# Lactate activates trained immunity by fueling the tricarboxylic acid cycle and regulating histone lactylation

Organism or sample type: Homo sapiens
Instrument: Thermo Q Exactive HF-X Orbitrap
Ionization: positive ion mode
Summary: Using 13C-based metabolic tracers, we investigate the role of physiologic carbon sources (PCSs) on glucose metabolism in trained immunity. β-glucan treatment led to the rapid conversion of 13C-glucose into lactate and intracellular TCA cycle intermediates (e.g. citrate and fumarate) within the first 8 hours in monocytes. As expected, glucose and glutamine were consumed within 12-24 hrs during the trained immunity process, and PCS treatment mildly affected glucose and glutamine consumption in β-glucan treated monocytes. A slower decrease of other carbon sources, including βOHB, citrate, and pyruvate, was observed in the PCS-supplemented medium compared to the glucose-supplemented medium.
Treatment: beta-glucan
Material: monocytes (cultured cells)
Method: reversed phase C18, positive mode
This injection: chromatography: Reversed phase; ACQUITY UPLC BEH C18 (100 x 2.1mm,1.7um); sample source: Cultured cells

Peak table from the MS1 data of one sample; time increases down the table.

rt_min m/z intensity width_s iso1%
0.26 172.9730 1.8e4 15 -
0.29 172.9732 1.9e4 6 -
0.44 172.9728 1.8e4 11 -
0.46 182.9852 3.0e5 9 6
0.51 194.1176 2.1e5 7 -
0.53 303.0268 2.9e5 2 -
0.53 189.0469 8.9e4 3 -
0.53 202.6289 3.3e4 3 -
0.53 187.6292 1.8e4 3 -
0.56 151.0353 2.3e5 4 -
0.56 177.0244 1.3e5 5 -
0.56 159.0137 1.2e5 3 -
0.56 232.9991 5.1e4 2 -
0.56 184.9697 4.9e4 4 -
0.56 242.9940 3.2e4 5 -
0.57 203.2230 1.4e5 6 -
0.57 218.1498 9.6e4 4 -
0.57 243.1085 9.2e4 9 -
0.60 188.1757 1.4e5 5 -
0.60 298.1868 9.4e4 4 -
0.61 151.9508 2.7e5 4 -
0.61 185.0418 6.6e4 4 -
0.63 241.1292 3.0e5 5 -
0.63 288.1184 1.8e5 5 -
0.63 172.0583 1.7e5 5 -
0.63 182.0923 1.4e5 5 -
0.63 157.0738 1.4e5 3 -
0.63 158.0924 1.3e5 5 -
0.63 262.1393 1.1e5 3 -
0.63 276.1549 1.1e5 8 -
0.63 168.0768 9.0e4 6 -
0.63 212.1031 8.8e4 8 -
0.65 231.0642 3.1e5 6 -
0.65 216.0630 2.6e5 8 -
0.65 160.0971 2.5e5 10 -
0.65 310.0561 1.6e5 3 -
0.65 267.0406 1.3e5 6 -
0.65 252.0350 1.1e5 11 -
0.67 270.0637 3.2e5 6 -
0.67 383.0779 3.0e5 5 -
